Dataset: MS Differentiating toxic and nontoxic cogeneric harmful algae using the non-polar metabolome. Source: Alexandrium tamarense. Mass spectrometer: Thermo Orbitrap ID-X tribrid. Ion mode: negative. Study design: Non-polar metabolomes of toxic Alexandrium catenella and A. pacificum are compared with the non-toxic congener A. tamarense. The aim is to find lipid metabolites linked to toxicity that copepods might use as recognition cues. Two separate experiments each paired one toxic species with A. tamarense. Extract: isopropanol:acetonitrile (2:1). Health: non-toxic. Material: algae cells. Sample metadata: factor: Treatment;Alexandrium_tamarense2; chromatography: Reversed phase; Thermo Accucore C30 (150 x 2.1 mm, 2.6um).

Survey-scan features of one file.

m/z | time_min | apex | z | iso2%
821.485 | 2.43 | 2.0e5 | - | -
768.444 | 2.43 | 2.0e5 | - | -
929.559 | 2.43 | 1.9e5 | - | -
768.395 | 2.43 | 1.8e5 | - | -
984.561 | 2.43 | 1.8e5 | - | -
597.473 | 2.43 | 1.8e5 | - | -
653.500 | 2.43 | 1.6e5 | - | -
851.564 | 2.43 | 1.6e5 | - | -
469.354 | 2.43 | 1.5e5 | - | -
699.414 | 2.43 | 1.4e5 | - | -
897.503 | 2.43 | 1.2e5 | - | -
903.551 | 2.44 | 5.6e5 | 1 | -
743.396 | 2.44 | 4.2e5 | 1 | -
911.549 | 2.44 | 3.6e5 | - | -
863.436 | 2.44 | 3.3e5 | - | -
393.259 | 2.44 | 3.0e5 | - | -
1053.520 | 2.44 | 2.8e5 | 1 | -
715.479 | 2.44 | 2.6e5 | - | -
156.981 | 2.44 | 2.6e5 | - | -
458.305 | 2.44 | 2.6e5 | - | -
827.564 | 2.44 | 2.4e5 | - | -
962.566 | 2.44 | 2.4e5 | - | -
397.296 | 2.44 | 2.2e5 | - | -
808.522 | 2.44 | 2.1e5 | - | -
541.449 | 2.44 | 1.9e5 | - | -
495.370 | 2.44 | 1.7e5 | - | -
874.517 | 2.44 | 1.7e5 | - | -
681.531 | 2.44 | 1.4e5 | - | -
159.975 | 2.45 | 6.4e5 | - | -
494.282 | 2.45 | 6.1e5 | - | -
719.564 | 2.45 | 5.7e5 | 1 | -
455.211 | 2.45 | 5.5e5 | - | -
377.268 | 2.45 | 5.0e5 | - | -
709.435 | 2.45 | 4.2e5 | - | -
504.311 | 2.45 | 3.8e5 | - | -
835.533 | 2.45 | 3.8e5 | 1 | -
445.337 | 2.45 | 3.6e5 | - | -
496.279 | 2.45 | 3.3e5 | - | -
842.564 | 2.45 | 3.0e5 | - | -
803.474 | 2.45 | 2.4e5 | - | -
833.506 | 2.45 | 2.3e5 | - | -
438.267 | 2.45 | 1.9e5 | - | -
831.491 | 2.45 | 1.8e5 | - | -
889.453 | 2.45 | 1.7e5 | - | -
617.381 | 2.45 | 1.4e5 | - | -
633.376 | 2.45 | 1.4e5 | - | -
621.377 | 2.45 | 5.5e5 | 1 | -
665.406 | 2.45 | 4.0e5 | 1 | -
475.358 | 2.45 | 3.1e5 | - | -
536.360 | 2.45 | 2.8e5 | - | -
881.575 | 2.45 | 2.7e5 | - | -
441.370 | 2.45 | 2.4e5 | - | -
447.276 | 2.45 | 1.7e5 | - | -
671.453 | 2.45 | 1.6e5 | - | -
663.537 | 2.45 | 1.6e5 | - | -
170.833 | 2.45 | 1.4e5 | - | -
355.019 | 2.45 | 1.4e5 | - | -
753.446 | 2.45 | 1.4e5 | - | -
558.310 | 2.46 | 5.1e5 | - | -
576.354 | 2.46 | 4.8e5 | 1 | -
962.932 | 2.46 | 4.7e5 | - | -
1255.871 | 2.46 | 3.3e5 | 1 | -
591.367 | 2.46 | 3.2e5 | - | -
825.443 | 2.46 | 2.9e5 | - | -
1073.543 | 2.46 | 2.6e5 | - | -
906.582 | 2.46 | 2.3e5 | - | -
659.391 | 2.46 | 1.7e5 | - | -
731.430 | 2.46 | 1.7e5 | - | -
512.321 | 2.46 | 1.5e5 | - | -
952.544 | 2.47 | 4.1e5 | 2 | -
903.526 | 2.47 | 3.3e5 | 1 | -
842.527 | 2.47 | 3.1e5 | 1 | -
825.549 | 2.47 | 2.7e5 | 1 | 46
905.579 | 2.47 | 2.4e5 | - | -
893.521 | 2.47 | 2.3e5 | - | -
989.486 | 2.47 | 2.3e5 | 1 | -
1860.092 | 2.47 | 2.0e5 | 1 | 57
817.420 | 2.47 | 1.7e5 | - | -
703.443 | 2.48 | 3.1e5 | 1 | -
930.044 | 2.48 | 2.7e5 | - | -
755.471 | 2.48 | 2.3e5 | - | -
405.268 | 2.48 | 2.3e5 | - | -
613.411 | 2.48 | 2.1e5 | - | -
863.519 | 2.48 | 1.8e5 | - | -
849.557 | 2.48 | 1.4e5 | - | -
842.422 | 2.49 | 5.3e5 | - | -
932.590 | 2.49 | 5.1e5 | 1 | 20
948.585 | 2.49 | 4.9e5 | 1 | -
778.496 | 2.49 | 1.9e5 | - | -
899.517 | 2.49 | 1.7e5 | 1 | -
1039.666 | 2.49 | 1.2e5 | - | -
897.570 | 2.50 | 7.2e5 | 1 | -
325.275 | 2.50 | 6.1e5 | - | -
808.478 | 2.50 | 5.1e5 | 1 | 34
654.377 | 2.50 | 4.4e5 | - | -
832.558 | 2.50 | 2.3e5 | 1 | -
668.425 | 2.50 | 2.2e5 | - | -
485.349 | 2.50 | 2.1e5 | - | -
883.521 | 2.50 | 1.5e5 | - | -
345.104 | 2.50 | 1.5e5 | - | -
